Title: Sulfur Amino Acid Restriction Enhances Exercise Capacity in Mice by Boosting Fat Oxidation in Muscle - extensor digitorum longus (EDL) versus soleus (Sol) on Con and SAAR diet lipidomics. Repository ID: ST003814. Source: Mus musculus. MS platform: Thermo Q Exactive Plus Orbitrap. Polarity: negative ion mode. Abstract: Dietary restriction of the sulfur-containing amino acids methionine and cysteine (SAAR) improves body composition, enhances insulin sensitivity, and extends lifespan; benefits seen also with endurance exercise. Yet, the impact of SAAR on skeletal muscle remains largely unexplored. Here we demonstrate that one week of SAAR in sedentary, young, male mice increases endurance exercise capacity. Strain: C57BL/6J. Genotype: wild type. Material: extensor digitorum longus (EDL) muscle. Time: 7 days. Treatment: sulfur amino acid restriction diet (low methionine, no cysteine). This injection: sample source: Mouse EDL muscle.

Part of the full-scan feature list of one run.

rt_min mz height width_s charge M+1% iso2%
14.20 924.597 3.9e5 12 1 50 -
14.20 721.644 1.6e5 18 - - -
14.20 493.263 1.4e5 7 - - -
14.20 706.513 1.4e5 22 - - -
14.20 707.507 1.3e5 7 - - -
14.20 467.410 1.3e5 10 - - -
14.20 753.578 1.2e5 35 - - -
14.20 397.369 9.7e4 19 - - -
14.22 577.448 4.7e5 10 1 37 -
14.22 553.283 2.6e5 8 - - -
14.22 775.614 2.6e5 18 1 60 -
14.22 567.512 2.3e5 8 1 45 -
14.22 407.389 2.2e5 12 - - -
14.22 501.395 2.0e5 10 - - -
14.22 612.522 1.2e5 8 - - -
14.22 227.092 1.0e5 6 - - -
14.22 655.421 9.8e4 7 - - -
14.24 762.633 5.7e5 12 - - -
14.24 930.581 3.2e5 10 1 54 -
14.24 395.353 2.8e5 10 - - -
14.24 851.521 2.7e5 8 1 66 -
14.24 561.416 1.5e5 10 - - -
14.24 255.197 1.3e5 132 - - -
14.24 998.765 1.0e5 19 - - -
14.24 981.768 9.1e4 11 - - -
14.27 687.544 3.1e5 10 1 44 -
14.27 824.536 2.2e5 8 - - -
14.27 696.633 2.1e5 42 - - -
14.27 616.445 1.6e5 21 - - -
14.27 663.567 1.6e5 18 - - -
14.27 960.596 1.6e5 7 1 48 -
14.27 667.600 1.1e5 11 - - -
14.27 257.139 1.1e5 8 - - -
14.27 846.481 1.0e5 7 - - -
14.29 672.498 4.9e5 10 1 38 -
14.29 846.525 3.7e5 10 1 52 -
14.29 758.512 2.8e5 12 - - -
14.29 559.437 2.0e5 14 - - -
14.29 826.538 1.2e5 18 - - -
14.29 620.525 1.1e5 7 - - -
14.29 684.605 1.0e5 17 - - -
14.29 247.170 9.8e4 7 - - -
14.29 822.525 9.4e4 8 - - -
14.29 831.558 9.3e4 14 - - -
14.29 851.553 9.2e4 8 - - -
14.29 250.145 8.7e4 22 - - -
14.29 382.377 8.7e4 8 - - -
14.31 533.421 8.5e5 8 1 33 -
14.31 593.442 7.5e5 10 1 42 -
14.31 661.614 6.5e5 14 1 44 13
14.31 915.598 4.5e5 11 - - -
14.31 421.330 2.4e5 10 - - -
14.31 719.654 1.9e5 26 1 65 -
14.31 969.609 1.8e5 7 1 53 -
14.31 920.542 1.6e5 10 1 63 -
14.31 291.160 1.4e5 12 - - -
14.31 817.633 1.2e5 26 - - -
14.31 680.631 1.1e5 14 - - -
14.31 579.535 1.1e5 10 - - -
14.34 800.582 8.2e5 11 1 57 -
14.34 589.557 2.1e5 14 1 40 -
14.34 637.469 1.6e5 22 - - -
14.34 627.549 1.1e5 10 - - -
14.34 354.346 1.0e5 11 - - -
14.34 714.342 8.7e4 7 - - -
14.36 817.827 4.6e5 11 - - -
14.36 654.570 1.0e5 10 - - -
14.36 707.656 9.4e4 13 - - -
14.36 794.628 8.8e4 8 - - -
14.38 819.343 6.8e5 10 1 53 -
14.38 772.530 6.0e5 11 1 59 -
14.38 817.862 5.7e5 10 - - -
14.38 587.384 2.1e5 7 - - -
14.38 719.616 1.6e5 37 - - -
14.38 607.604 1.3e5 12 - - -
14.38 815.627 1.1e5 8 - - -
14.38 564.544 1.0e5 11 - - -
14.38 476.338 9.8e4 15 - - -
14.38 587.525 8.4e4 15 - - -
14.38 691.626 8.3e4 7 - - -
14.40 365.342 2.9e5 17 1 29 -
14.40 563.468 2.4e5 10 1 40 -
14.40 802.594 2.4e5 14 - - -
14.40 639.482 1.6e5 11 - - -
14.40 832.320 1.1e5 15 - - -
14.43 690.509 6.4e5 10 1 41 -
14.43 826.590 2.8e5 17 1 61 -
14.43 635.599 2.6e5 12 1 40 -
14.43 680.317 2.4e5 8 - - -
14.43 876.552 2.1e5 11 - - -
14.43 395.244 1.9e5 14 - - -
14.43 749.668 1.7e5 8 1 51 -
14.43 793.628 1.6e5 8 - - -
14.43 904.607 1.4e5 10 - - -
14.43 916.568 1.2e5 8 - - -
14.43 567.498 1.1e5 15 - - -
14.43 223.134 9.2e4 12 - - -
14.45 874.595 7.2e5 8 1 50 -
14.45 550.390 4.3e5 11 1 42 -
14.45 982.598 2.1e5 8 1 75 -
14.45 786.278 1.8e5 7 3 224 -
14.45 794.328 1.1e5 13 - - -
14.45 675.629 1.0e5 13 - - -
14.45 689.583 9.9e4 11 - - -
14.45 734.568 9.7e4 28 - - -
14.45 215.129 9.3e4 14 - - -
14.45 578.559 8.8e4 11 - - -
14.47 840.622 4.3e5 8 - - -
14.47 381.229 3.4e5 10 - - -
14.47 881.608 3.3e5 14 1 35 -
14.47 858.525 2.7e5 10 - - -
14.47 441.250 1.7e5 7 - - -
14.47 239.129 1.0e5 31 - - -
14.50 273.135 3.1e5 12 - - -
14.50 997.764 1.7e5 18 1 73 -
14.50 831.490 1.6e5 11 - - -
14.50 302.987 1.4e5 7 - - -
14.50 243.124 1.0e5 55 - - -
14.50 283.191 9.0e4 25 - - -
14.52 744.592 2.6e5 11 - - -
14.52 327.233 2.1e5 17 - - -
14.52 691.663 2.1e5 12 1 64 -
14.52 918.624 1.1e5 14 - - -
14.52 975.494 1.1e5 6 - - -
14.52 724.619 9.5e4 7 - - -
14.54 704.299 7.0e5 12 1 34 -
14.54 747.147 6.4e5 4 - - -
14.54 809.511 5.7e5 10 1 44 -
14.54 220.147 4.5e5 14 - - -
14.54 876.607 3.1e5 14 1 63 -
14.54 615.440 2.6e5 8 1 41 -
14.54 886.510 2.4e5 10 1 76 -
14.54 503.265 2.4e5 10 - - -
14.54 481.426 2.3e5 19 - - -
14.54 755.472 1.8e5 8 - - -
14.54 257.240 1.8e5 17 - - -
14.54 479.447 1.8e5 15 - - -
14.54 397.226 1.5e5 7 - - -
14.54 859.528 1.4e5 8 - - -
14.54 277.144 1.2e5 17 - - -
14.54 611.410 1.2e5 7 - - -
14.54 295.228 1.1e5 17 - - -
14.54 255.102 1.0e5 11 - - -
14.57 752.524 7.7e5 10 1 46 -
14.57 942.565 7.5e5 10 1 56 16
14.57 852.612 6.0e5 12 1 40 -
14.57 227.202 5.5e5 12 - - -
14.57 473.283 5.3e5 18 1 36 -
14.57 309.174 5.2e5 8 - - -
14.57 629.459 5.0e5 19 1 36 -
14.57 423.027 4.2e5 11 - - -
14.57 279.164 3.5e5 10 - - -
14.57 780.332 3.4e5 10 1 45 -
14.57 804.474 3.4e5 10 1 47 51
14.57 910.521 3.3e5 10 1 56 -
14.57 353.200 3.0e5 12 - - -
14.57 728.522 3.0e5 11 - - -
14.57 449.254 2.5e5 17 1 45 -
14.57 578.268 2.3e5 8 - - -
14.57 659.548 2.3e5 19 - - -
14.57 790.631 2.0e5 17 - - -
14.57 995.784 2.0e5 12 1 65 -
14.57 983.874 1.9e5 11 1 90 -
14.57 249.149 1.9e5 12 - - -
14.57 598.274 1.7e5 10 - - -
14.57 906.629 1.6e5 7 - - -
14.57 939.851 1.5e5 6 - - -
14.57 967.882 1.5e5 6 - - -
14.57 267.233 1.3e5 29 - - -
14.57 353.215 1.2e5 6 - - -
14.57 213.186 1.1e5 29 - - -
14.57 313.238 1.1e5 22 - - -
14.57 981.770 1.1e5 8 - - -
14.57 970.466 1.1e5 7 - - -
14.57 283.111 1.0e5 8 - - -
14.57 309.280 1.0e5 12 - - -
14.59 501.395 7.8e5 10 1 33 -
14.59 605.588 4.3e5 8 1 49 -
14.59 804.516 4.2e5 7 1 46 -
14.59 856.607 2.9e5 15 1 42 -
14.59 955.846 2.8e5 10 1 63 -
14.59 817.309 2.7e5 8 - - -
14.59 775.642 2.2e5 14 - - -
14.59 658.294 2.2e5 8 - - -
14.59 553.403 1.9e5 12 - - -
14.59 693.553 1.8e5 39 1 64 -
14.59 733.565 1.7e5 15 - - -
14.59 591.463 1.7e5 7 - - -
14.59 603.441 1.6e5 14 - - -
14.59 298.943 1.6e5 11 - - -
14.59 780.518 1.4e5 7 - - -
14.59 638.288 1.4e5 8 - - -
14.59 337.236 1.3e5 17 - - -
14.59 299.259 1.3e5 44 - - -
14.59 321.210 1.2e5 8 - - -
14.59 740.588 1.2e5 32 - - -
14.59 754.665 1.2e5 14 - - -
14.59 227.165 1.2e5 46 - - -
14.59 643.552 1.2e5 31 - - -
14.59 690.961 1.1e5 31 - - -
14.59 662.968 9.4e4 14 - - -
14.59 703.021 9.4e4 28 - - -
14.61 806.592 7.3e5 21 1 53 15
14.61 802.538 6.5e5 11 1 51 -
14.61 717.718 4.0e5 6 - - -
14.61 798.529 2.2e5 6 - - -
14.61 671.584 2.0e5 14 - - -
14.61 459.230 1.3e5 12 - - -
14.61 365.267 1.2e5 19 - - -
14.61 283.416 1.2e5 7 - - -
14.61 297.280 1.2e5 36 - - -
14.61 663.969 1.2e5 73 - - -
14.61 495.478 1.2e5 7 - - -
14.61 255.363 1.1e5 8 - - -
14.61 280.236 1.0e5 21 - - -
14.61 229.108 1.0e5 25 - - -
14.61 273.098 1.0e5 19 - - -
14.64 599.501 7.4e5 8 1 38 -
14.64 770.569 2.5e5 17 - - -
14.64 677.984 1.6e5 89 - - -
14.64 836.535 9.4e4 17 - - -
14.64 680.978 8.4e4 18 - - -
14.66 895.579 5.5e5 14 1 69 24
14.66 536.504 3.5e5 11 1 36 -
14.66 862.594 2.8e5 35 1 44 -
14.66 722.676 1.5e5 14 - - -
14.66 625.426 1.3e5 10 - - -
14.66 950.565 1.3e5 11 - - -
14.68 878.592 7.1e5 11 1 58 -
14.68 854.535 6.7e5 26 1 48 -
14.68 891.735 3.2e5 11 - - -
14.68 411.384 1.7e5 19 - - -
14.68 243.160 1.0e5 29 - - -
14.68 693.640 9.5e4 26 - - -
14.71 550.390 4.6e5 10 1 43 -
14.71 561.326 3.3e5 10 1 42 -
14.71 894.463 2.3e5 11 - - -
14.71 773.214 1.7e5 11 - - -
14.71 454.369 1.5e5 10 - - -
14.71 845.391 1.4e5 12 - - -
14.71 692.324 9.1e4 11 - - -
14.71 990.583 8.8e4 10 - - -
14.71 691.961 8.8e4 8 - - -
14.73 561.453 4.1e5 10 1 41 -
14.73 449.436 3.8e5 12 1 42 -
14.73 721.671 2.9e5 11 - - -
14.73 453.395 2.3e5 21 - - -
14.73 486.054 1.4e5 7 - - -
14.73 686.514 1.4e5 7 - - -
14.73 640.553 1.0e5 7 - - -
14.73 288.995 9.4e4 14 - - -
14.75 820.562 6.2e5 17 - - -
14.75 778.595 5.4e5 37 1 61 -
14.75 797.603 3.1e5 25 - - -
14.75 649.614 1.5e5 15 - - -
14.75 793.628 1.5e5 8 1 60 -
14.75 488.052 1.4e5 6 - - -
14.75 495.442 1.2e5 35 - - -
14.75 227.129 1.1e5 17 - - -
14.75 227.092 9.0e4 28 - - -
14.77 830.532 5.2e5 8 1 50 -
14.77 381.229 2.8e5 10 - - -
14.77 847.580 2.3e5 17 - - -
14.77 803.612 2.0e5 7 - - -
14.77 441.250 1.9e5 12 - - -
14.77 788.623 1.6e5 19 1 66 -
14.77 890.638 1.2e5 10 1 72 -
14.77 831.646 1.2e5 10 - - -
14.77 855.593 1.0e5 7 - - -
14.77 806.531 9.7e4 8 - - -
14.77 836.419 9.1e4 11 - - -
14.77 679.589 9.1e4 14 - - -
14.77 867.776 8.8e4 8 - - -
14.80 535.356 5.8e5 17 1 32 30
14.80 918.622 5.7e5 8 1 61 -
14.80 369.301 5.3e5 10 1 21 -
14.80 621.474 5.2e5 10 1 38 -
14.80 846.567 2.0e5 6 - - -
14.80 819.566 1.7e5 28 - - -
14.80 914.607 1.3e5 6 - - -
14.80 872.580 1.3e5 10 - - -
14.80 867.660 1.2e5 10 - - -
14.80 521.494 1.2e5 21 - - -
14.80 914.327 9.9e4 14 - - -
14.80 581.514 8.5e4 28 - - -
14.82 720.355 8.1e5 11 1 31 -
14.82 840.553 7.2e5 8 1 48 -
14.82 858.564 3.4e5 11 - - -
14.82 671.574 2.3e5 10 1 53 -
14.82 509.494 1.4e5 15 - - -
14.82 729.359 8.8e4 6 - - -
14.84 802.595 5.8e5 8 - - -
14.84 551.340 2.6e5 17 1 50 -
14.84 696.635 2.0e5 28 - - -
14.84 563.431 1.1e5 10 - - -
14.84 587.526 1.0e5 14 - - -
14.84 815.602 9.7e4 18 - - -
14.87 787.657 5.0e5 18 1 53 -
14.87 725.669 4.6e5 24 1 24 -
14.87 815.560 3.0e5 25 - - -
14.87 799.690 2.7e5 11 1 77 -
14.87 707.656 2.4e5 15 1 57 -
14.87 857.592 2.2e5 19 - - -
14.87 751.694 2.1e5 26 - - -
14.87 730.618 1.9e5 29 - - -
14.87 493.462 1.9e5 32 - - -
14.87 798.605 1.8e5 25 - - -
14.87 721.644 1.8e5 21 - - -
14.87 597.473 1.5e5 12 - - -
14.87 705.677 1.4e5 8 - - -
14.87 780.599 1.3e5 53 - - -
14.87 747.686 1.3e5 24 - - -
14.87 712.530 1.2e5 17 - - -
14.87 665.966 1.2e5 28 - - -
14.89 890.465 4.2e5 10 1 60 -
14.89 792.276 3.5e5 10 - - -
14.89 449.254 2.7e5 10 - - -
14.89 975.715 2.5e5 12 1 72 -
14.89 968.419 2.5e5 8 - - -
14.89 758.960 2.4e5 17 - - -
14.89 773.671 2.1e5 21 - - -
14.89 831.555 1.8e5 36 - - -
14.89 804.293 1.5e5 18 - - -
14.89 608.526 1.4e5 8 - - -
14.89 647.489 1.4e5 10 - - -
14.89 476.338 1.3e5 40 - - -
14.89 965.421 1.3e5 8 - - -
14.89 742.979 1.2e5 17 - - -
14.89 662.912 1.1e5 10 - - -
14.89 964.505 1.1e5 14 - - -
14.89 996.787 1.0e5 15 - - -
14.91 804.612 7.5e5 14 1 48 -
14.91 757.611 4.6e5 17 1 46 -
14.91 775.616 4.5e5 18 1 70 29
14.91 699.602 4.0e5 7 1 45 -
14.91 503.265 3.9e5 10 1 24 -
14.91 845.461 3.3e5 8 1 51 37
14.91 683.594 2.7e5 28 1 52 -
14.91 619.603 2.7e5 17 - - -
14.91 327.233 2.3e5 14 - - -
14.91 531.441 2.2e5 8 - - -
14.91 689.646 1.9e5 26 - - -
14.91 723.505 1.9e5 10 - - -
14.91 966.419 1.8e5 6 1 65 -
14.91 981.764 1.5e5 6 - - -
14.91 930.538 1.5e5 18 1 74 68
14.91 757.648 1.5e5 22 - - -
14.91 627.304 1.3e5 8 - - -
14.91 949.765 1.3e5 22 1 67 -
14.91 753.577 1.3e5 11 - - -
14.94 813.596 6.1e5 24 1 52 -
14.94 555.535 3.4e5 11 1 44 -
14.94 525.415 3.1e5 8 - - -
14.94 635.634 1.8e5 11 - - -
14.94 651.629 1.3e5 7 - - -
14.94 752.696 1.2e5 25 - - -
14.94 397.226 1.1e5 12 - - -
14.94 357.192 8.7e4 10 - - -
14.94 273.098 8.7e4 11 - - -
14.96 561.452 6.8e5 10 - - -
14.96 674.512 4.3e5 15 1 35 71
14.96 598.542 2.1e5 7 - - -
14.96 798.545 1.9e5 12 1 54 -
14.96 888.513 1.6e5 18 - - -
14.96 767.216 1.6e5 8 - - -
14.96 955.845 1.1e5 21 - - -
14.96 701.644 1.1e5 6 - - -
14.96 744.281 1.1e5 31 - - -
14.96 755.651 9.7e4 8 - - -
14.96 692.664 9.6e4 7 - - -
14.98 695.632 4.3e5 28 - - -
14.98 728.356 2.7e5 10 - - -
14.98 223.028 1.9e5 13 - - -
14.98 829.536 1.7e5 11 - - -
14.98 732.332 1.6e5 7 - - -
14.98 789.574 1.5e5 10 - - -
14.98 620.607 1.4e5 12 - - -
14.98 737.668 1.3e5 10 - - -
14.98 505.405 1.1e5 7 - - -
14.98 998.767 1.1e5 39 - - -
14.98 667.598 9.7e4 21 - - -
15.01 603.572 3.4e5 8 1 42 -
15.01 686.271 2.6e5 13 - - -
15.01 618.523 2.3e5 11 - - -
15.01 805.727 1.1e5 26 - - -
15.01 473.400 1.1e5 7 - - -
15.01 333.155 1.0e5 10 - - -
15.01 690.648 9.9e4 18 - - -
15.01 983.874 9.6e4 15 - - -
15.01 313.238 9.0e4 35 - - -
15.01 967.762 8.5e4 19 - - -
15.03 645.541 4.0e5 8 1 42 -
15.03 736.529 3.2e5 10 - - -
15.03 954.544 2.9e5 14 1 53 -
15.03 824.541 2.4e5 14 1 55 -
15.03 463.452 2.4e5 11 - - -
15.03 582.548 1.9e5 10 - - -
15.03 515.389 1.8e5 21 - - -
15.03 866.568 1.7e5 8 - - -
15.03 721.505 1.6e5 11 - - -
